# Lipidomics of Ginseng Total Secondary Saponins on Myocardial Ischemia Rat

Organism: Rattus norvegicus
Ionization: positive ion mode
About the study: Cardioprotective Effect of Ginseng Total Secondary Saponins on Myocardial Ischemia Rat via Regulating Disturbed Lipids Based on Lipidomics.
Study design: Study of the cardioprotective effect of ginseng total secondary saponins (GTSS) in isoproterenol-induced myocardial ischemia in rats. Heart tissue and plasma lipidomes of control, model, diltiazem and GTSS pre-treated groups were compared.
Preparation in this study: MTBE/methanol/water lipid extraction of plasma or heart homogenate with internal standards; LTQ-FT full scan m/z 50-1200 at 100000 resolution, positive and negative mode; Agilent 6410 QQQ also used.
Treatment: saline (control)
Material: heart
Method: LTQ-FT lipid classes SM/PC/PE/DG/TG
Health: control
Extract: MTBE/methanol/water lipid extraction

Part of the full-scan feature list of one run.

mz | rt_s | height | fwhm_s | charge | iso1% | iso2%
522.371 | 491 | 7.2e3 | 6 | - | - | -
728.168 | 527 | 4.6e3 | 7 | - | - | -
510.415 | 530 | 4.7e3 | 4 | - | - | -
601.335 | 536 | 4.3e3 | 4 | - | - | -
603.269 | 539 | 6.1e3 | 20 | - | - | -
793.599 | 544 | 7.4e3 | 8 | - | - | -
526.287 | 557 | 7.1e3 | 7 | - | - | -
558.355 | 562 | 7.3e3 | 6 | - | - | -
502.293 | 565 | 7.3e3 | 7 | - | - | -
705.268 | 573 | 5.4e3 | 14 | - | - | -
560.368 | 578 | 3.8e3 | 5 | - | - | -
927.661 | 579 | 6.1e3 | 9 | - | - | -
705.268 | 581 | 5.6e3 | 10 | - | - | -
502.293 | 581 | 5.0e3 | 13 | - | - | -
484.340 | 591 | 5.7e3 | 11 | - | - | -
456.308 | 592 | 6.4e3 | 5 | - | - | -
525.374 | 593 | 2.7e3 | 13 | - | - | -
816.584 | 600 | 4.4e3 | 9 | - | - | -
712.194 | 602 | 6.8e3 | 27 | - | - | -
465.298 | 602 | 6.4e3 | 5 | - | - | -
487.279 | 602 | 6.1e3 | 8 | - | - | -
514.446 | 609 | 4.9e3 | 7 | - | - | -
713.248 | 610 | 6.8e3 | 12 | - | - | -
536.371 | 615 | 4.8e3 | 7 | - | - | -
497.439 | 616 | 4.5e3 | 11 | - | - | -
713.197 | 619 | 2.6e3 | 13 | - | - | -
498.355 | 621 | 3.3e3 | 7 | - | - | -
404.236 | 626 | 7.1e3 | 12 | - | - | -
500.421 | 629 | 6.5e3 | 9 | - | - | -
717.468 | 632 | 7.5e3 | 15 | - | - | -
955.601 | 637 | 7.2e3 | 7 | - | - | -
916.530 | 649 | 5.9e3 | 6 | - | - | -
603.268 | 674 | 4.6e3 | 8 | - | - | -
432.749 | 698 | 6.9e3 | 5 | - | - | -
407.857 | 823 | 7.5e3 | 5 | - | - | -
789.620 | 836 | 6.7e3 | 8 | - | - | -
806.568 | 836 | 5.6e3 | 7 | - | - | -
790.536 | 860 | 5.9e3 | 11 | - | - | -
814.536 | 864 | 4.1e3 | 8 | - | - | -
815.699 | 871 | 4.7e3 | 7 | - | - | -
794.603 | 872 | 4.8e3 | 9 | - | - | -
788.618 | 873 | 6.2e3 | 11 | - | - | -
808.585 | 875 | 7.3e3 | 10 | - | - | -
814.661 | 888 | 6.9e3 | 5 | - | - | -
896.731 | 909 | 7.2e3 | 12 | - | - | -
783.573 | 941 | 6.6e3 | 6 | - | - | -
792.552 | 942 | 7.3e3 | 17 | - | - | -
897.720 | 961 | 6.6e3 | 6 | - | - | -
893.757 | 970 | 7.4e3 | 9 | - | - | -
846.755 | 973 | 7.5e3 | 12 | - | - | -
857.699 | 974 | 5.0e3 | 5 | - | - | -
931.771 | 975 | 6.4e3 | 9 | - | - | -
697.541 | 975 | 5.5e3 | 5 | - | - | -
792.554 | 977 | 7.1e3 | 14 | - | - | -
590.237 | 977 | 6.0e3 | 14 | - | - | -
880.742 | 978 | 4.4e3 | 9 | - | - | -
681.517 | 1000 | 7.2e3 | 6 | - | - | -
899.738 | 1002 | 5.5e3 | 6 | - | - | -
895.714 | 1006 | 6.4e3 | 14 | - | - | -
787.603 | 1010 | 5.2e3 | 13 | - | - | -
911.747 | 1011 | 7.3e3 | 7 | - | - | -
906.683 | 1011 | 4.6e3 | 8 | - | - | -
719.541 | 1012 | 6.3e3 | 18 | - | - | -
590.237 | 1019 | 6.3e3 | 12 | - | - | -
903.821 | 1025 | 5.9e3 | 8 | - | - | -
792.553 | 1026 | 6.4e3 | 29 | - | - | -
452.416 | 1033 | 6.7e3 | 6 | - | - | -
878.758 | 1036 | 6.9e3 | 7 | - | - | -
901.804 | 1041 | 5.7e3 | 29 | - | - | -
898.785 | 1044 | 5.6e3 | 24 | - | - | -
871.715 | 1045 | 3.5e3 | 10 | - | - | -
849.773 | 1047 | 5.9e3 | 18 | - | - | -
872.770 | 1048 | 7.5e3 | 41 | - | - | -
810.600 | 1048 | 4.8e3 | 12 | - | - | -
591.241 | 1048 | 3.6e3 | 5 | - | - | -
679.489 | 1049 | 2.2e3 | 9 | - | - | -
866.817 | 1050 | 7.3e3 | 12 | 1 | 59 | -
824.769 | 1050 | 5.1e3 | 8 | - | - | -
769.557 | 1050 | 5.1e3 | 12 | - | - | -
906.680 | 1050 | 3.4e3 | 7 | - | - | -
899.789 | 1052 | 3.6e3 | 23 | - | - | -
897.731 | 1058 | 5.1e3 | 23 | 1 | 48 | -
403.233 | 1058 | 4.9e3 | 10 | - | - | -
566.428 | 1058 | 4.9e3 | 17 | - | - | -
895.715 | 1058 | 3.6e3 | 28 | - | - | -
744.553 | 1060 | 5.0e3 | 22 | - | - | -
824.770 | 1060 | 3.8e3 | 13 | - | - | -
813.657 | 1061 | 6.4e3 | 15 | - | - | -
429.240 | 1061 | 3.5e3 | 8 | - | - | -
830.551 | 1063 | 4.6e3 | 16 | - | - | -
697.541 | 1067 | 5.7e3 | 4 | - | - | -
953.794 | 1070 | 6.2e3 | 6 | - | - | -
441.189 | 1070 | 5.7e3 | 16 | - | - | -
906.808 | 1070 | 3.7e3 | 10 | - | - | -
703.500 | 1070 | 3.2e3 | 10 | - | - | -
906.684 | 1070 | 3.0e3 | 11 | - | - | -
852.802 | 1071 | 2.5e3 | 6 | - | - | -
984.894 | 1072 | 3.9e3 | 14 | - | - | -
885.787 | 1073 | 7.0e3 | 10 | - | - | -
403.233 | 1073 | 6.8e3 | 4 | - | - | -
911.803 | 1074 | 7.3e3 | 7 | 1 | 73 | -
744.553 | 1075 | 3.7e3 | 13 | - | - | -
902.764 | 1077 | 5.7e3 | 14 | - | - | -
928.664 | 1079 | 2.6e3 | 9 | - | - | -
849.773 | 1080 | 4.6e3 | 19 | - | - | -
816.583 | 1082 | 3.3e3 | 8 | - | - | -
906.682 | 1083 | 4.0e3 | 7 | - | - | -
810.601 | 1085 | 1.7e3 | 15 | - | - | -
895.715 | 1086 | 3.3e3 | 16 | - | - | -
897.730 | 1086 | 2.4e3 | 5 | - | - | -
768.553 | 1088 | 4.1e3 | 13 | - | - | -
718.470 | 1089 | 4.4e3 | 12 | - | - | -
794.602 | 1090 | 4.0e3 | 15 | - | - | -
894.849 | 1093 | 6.0e3 | 4 | - | - | -
920.863 | 1093 | 4.9e3 | 10 | - | - | -
441.188 | 1093 | 4.8e3 | 13 | - | - | -
830.552 | 1101 | 4.4e3 | 16 | - | - | -
878.819 | 1103 | 4.1e3 | 16 | - | - | -
851.788 | 1103 | 3.9e3 | 39 | - | - | -
792.550 | 1103 | 1.6e3 | 10 | - | - | -
904.834 | 1106 | 4.4e3 | 52 | - | - | -
681.518 | 1106 | 3.8e3 | 45 | - | - | -
696.537 | 1107 | 7.3e3 | 14 | - | - | -
849.773 | 1108 | 3.5e3 | 16 | - | - | -
815.492 | 1108 | 1.8e3 | 9 | - | - | -
566.427 | 1111 | 3.6e3 | 17 | - | - | -
895.716 | 1112 | 2.3e3 | 6 | - | - | -
960.895 | 1116 | 7.5e3 | 16 | 1 | 66 | -
718.470 | 1116 | 4.1e3 | 26 | - | - | -
986.911 | 1118 | 5.3e3 | 13 | - | - | -
768.553 | 1118 | 3.4e3 | 21 | - | - | -
591.240 | 1121 | 3.3e3 | 10 | - | - | -
703.500 | 1122 | 3.2e3 | 25 | - | - | -
936.885 | 1123 | 3.5e3 | 7 | - | - | -
719.540 | 1124 | 2.7e3 | 15 | - | - | -
903.820 | 1126 | 3.5e3 | 18 | - | - | -
878.818 | 1133 | 3.5e3 | 7 | - | - | -
872.771 | 1133 | 3.2e3 | 6 | - | - | -
413.266 | 1133 | 3.0e3 | 11 | - | - | -
425.215 | 1134 | 4.3e3 | 42 | - | - | -
591.240 | 1140 | 3.9e3 | 15 | - | - | -
922.879 | 1147 | 3.2e3 | 10 | - | - | -
413.266 | 1151 | 3.4e3 | 10 | - | - | -
849.772 | 1151 | 1.8e3 | 7 | - | - | -
768.553 | 1152 | 2.1e3 | 8 | - | - | -
878.818 | 1156 | 2.4e3 | 6 | - | - | -
681.517 | 1161 | 3.0e3 | 6 | - | - | -
768.554 | 1161 | 2.4e3 | 8 | - | - | -
816.584 | 1161 | 2.2e3 | 28 | - | - | -
902.817 | 1162 | 3.4e3 | 31 | - | - | -
928.664 | 1162 | 1.6e3 | 13 | - | - | -
898.786 | 1166 | 3.2e3 | 23 | - | - | -
903.820 | 1166 | 1.8e3 | 25 | - | - | -
988.927 | 1168 | 3.6e3 | 20 | 1 | 95 | -
794.602 | 1168 | 2.5e3 | 29 | - | - | -
962.911 | 1169 | 6.1e3 | 14 | 1 | 80 | -
703.500 | 1169 | 3.5e3 | 41 | - | - | -
936.895 | 1170 | 6.5e3 | 16 | - | - | -
927.661 | 1170 | 3.4e3 | 38 | - | - | -
793.566 | 1171 | 1.4e3 | 6 | - | - | -
814.662 | 1175 | 1.9e3 | 19 | - | - | -
878.818 | 1176 | 2.8e3 | 20 | - | - | -
697.541 | 1177 | 1.9e3 | 7 | - | - | -
719.541 | 1179 | 2.7e3 | 11 | - | - | -
849.774 | 1182 | 2.0e3 | 11 | - | - | -
718.470 | 1183 | 3.3e3 | 62 | - | - | -
425.215 | 1185 | 5.7e3 | 34 | - | - | -
566.428 | 1185 | 3.8e3 | 8 | - | - | -
815.490 | 1185 | 2.5e3 | 38 | - | - | -
441.188 | 1186 | 7.2e3 | 47 | - | - | -
816.585 | 1186 | 2.2e3 | 4 | - | - | -
744.553 | 1186 | 2.2e3 | 8 | - | - | -
681.518 | 1187 | 3.1e3 | 44 | - | - | -
851.789 | 1187 | 2.2e3 | 16 | - | - | -
591.240 | 1191 | 2.6e3 | 20 | - | - | -
679.489 | 1192 | 1.9e3 | 13 | - | - | -
403.233 | 1195 | 4.9e3 | 23 | - | - | -
849.771 | 1195 | 1.3e3 | 5 | - | - | -
794.602 | 1199 | 2.5e3 | 39 | - | - | -
803.542 | 1200 | 3.5e3 | 7 | - | - | -
697.541 | 1200 | 2.0e3 | 11 | - | - | -
851.789 | 1209 | 1.6e3 | 16 | - | - | -
793.554 | 1213 | 1.9e3 | 10 | - | - | -
815.491 | 1216 | 1.5e3 | 13 | - | - | -
803.542 | 1217 | 3.2e3 | 13 | - | - | -
813.658 | 1217 | 2.7e3 | 28 | - | - | -
696.537 | 1218 | 4.6e3 | 21 | 1 | 44 | -
679.489 | 1219 | 1.2e3 | 7 | - | - | -
588.409 | 1224 | 3.4e3 | 45 | - | - | -
591.240 | 1226 | 3.1e3 | 22 | - | - | -
718.470 | 1231 | 3.6e3 | 19 | - | - | -
848.768 | 1231 | 2.0e3 | 6 | - | - | -
877.803 | 1232 | 1.6e3 | 7 | - | - | -
804.545 | 1232 | 1.2e3 | 5 | - | - | -
850.787 | 1247 | 2.6e3 | 6 | - | - | -
566.427 | 1247 | 2.1e3 | 36 | - | - | -
905.679 | 1251 | 2.9e3 | 18 | - | - | -
681.517 | 1251 | 2.5e3 | 12 | - | - | -
819.517 | 1252 | 2.5e3 | 13 | - | - | -
794.602 | 1252 | 1.8e3 | 6 | - | - | -
413.266 | 1254 | 3.1e3 | 11 | - | - | -
830.550 | 1254 | 2.3e3 | 28 | - | - | -
815.491 | 1254 | 2.2e3 | 29 | - | - | -
813.657 | 1256 | 1.9e3 | 11 | - | - | -
588.409 | 1262 | 2.9e3 | 6 | - | - | -
816.584 | 1262 | 1.6e3 | 17 | - | - | -
905.680 | 1269 | 2.1e3 | 31 | - | - | -
566.428 | 1273 | 3.0e3 | 48 | - | - | -
718.469 | 1273 | 2.7e3 | 9 | - | - | -
848.771 | 1276 | 1.4e3 | 10 | - | - | -
876.802 | 1277 | 2.8e3 | 23 | - | - | -
850.787 | 1285 | 2.4e3 | 23 | - | - | -
442.192 | 1291 | 1.8e3 | 8 | - | - | -
876.801 | 1300 | 3.3e3 | 26 | - | - | -
875.789 | 1306 | 1.8e3 | 9 | - | - | -
803.542 | 1308 | 3.0e3 | 34 | - | - | -
815.491 | 1308 | 2.8e3 | 55 | - | - | -
718.470 | 1308 | 2.8e3 | 16 | - | - | -
819.517 | 1308 | 2.3e3 | 17 | - | - | -
872.770 | 1308 | 2.2e3 | 12 | - | - | -
718.538 | 1309 | 2.3e3 | 43 | - | - | -
848.769 | 1310 | 1.6e3 | 9 | - | - | -
681.518 | 1312 | 3.0e3 | 26 | - | - | -
813.658 | 1312 | 2.7e3 | 15 | - | - | -
425.215 | 1313 | 6.0e3 | 19 | 1 | 24 | -
696.537 | 1313 | 4.9e3 | 28 | - | - | -
810.626 | 1313 | 2.9e3 | 20 | - | - | -
794.602 | 1314 | 2.4e3 | 31 | - | - | -
430.243 | 1314 | 2.1e3 | 19 | - | - | -
703.500 | 1317 | 2.0e3 | 28 | - | - | -
591.241 | 1328 | 2.9e3 | 34 | - | - | -
681.519 | 1331 | 3.1e3 | 3 | - | - | -
876.803 | 1331 | 2.0e3 | 20 | - | - | -
813.658 | 1337 | 2.0e3 | 13 | - | - | -
425.214 | 1340 | 4.8e3 | 18 | - | - | -
900.800 | 1343 | 1.2e3 | 7 | - | - | -
905.680 | 1345 | 2.5e3 | 13 | - | - | -
827.439 | 1347 | 1.5e3 | 12 | - | - | -
463.318 | 1353 | 1.6e3 | 5 | - | - | -
566.427 | 1354 | 3.2e3 | 5 | - | - | -
876.802 | 1354 | 2.4e3 | 19 | - | - | -
426.218 | 1354 | 1.6e3 | 11 | - | - | -
813.657 | 1357 | 1.8e3 | 13 | - | - | -
463.318 | 1365 | 2.1e3 | 12 | - | - | -
850.788 | 1372 | 1.3e3 | 4 | - | - | -
815.491 | 1383 | 2.6e3 | 12 | - | - | -
679.490 | 1383 | 1.2e3 | 8 | - | - | -
425.215 | 1385 | 6.0e3 | 35 | - | - | -
403.232 | 1385 | 3.4e3 | 27 | - | - | -
813.658 | 1388 | 1.4e3 | 23 | - | - | -
905.678 | 1389 | 2.2e3 | 13 | - | - | -
830.551 | 1389 | 1.8e3 | 15 | - | - | -
566.428 | 1390 | 2.1e3 | 14 | - | - | -
816.583 | 1390 | 1.3e3 | 11 | - | - | -
681.518 | 1392 | 2.8e3 | 17 | - | - | -
874.785 | 1392 | 1.2e3 | 6 | - | - | -
819.516 | 1393 | 2.9e3 | 11 | - | - | -
426.218 | 1393 | 1.4e3 | 15 | - | - | -
804.546 | 1394 | 1.9e3 | 14 | - | - | -
794.601 | 1395 | 2.3e3 | 37 | - | - | -
876.804 | 1396 | 2.4e3 | 4 | - | - | -
810.625 | 1397 | 2.9e3 | 28 | - | - | -
463.319 | 1402 | 1.6e3 | 15 | - | - | -
430.244 | 1415 | 1.5e3 | 5 | - | - | -
703.499 | 1416 | 1.8e3 | 16 | - | - | -
874.786 | 1420 | 2.3e3 | 9 | - | - | -
566.428 | 1421 | 1.9e3 | 14 | - | - | -
827.439 | 1424 | 1.6e3 | 12 | - | - | -
992.584 | 1425 | 1.6e3 | 7 | - | - | -
804.545 | 1434 | 1.8e3 | 9 | - | - | -
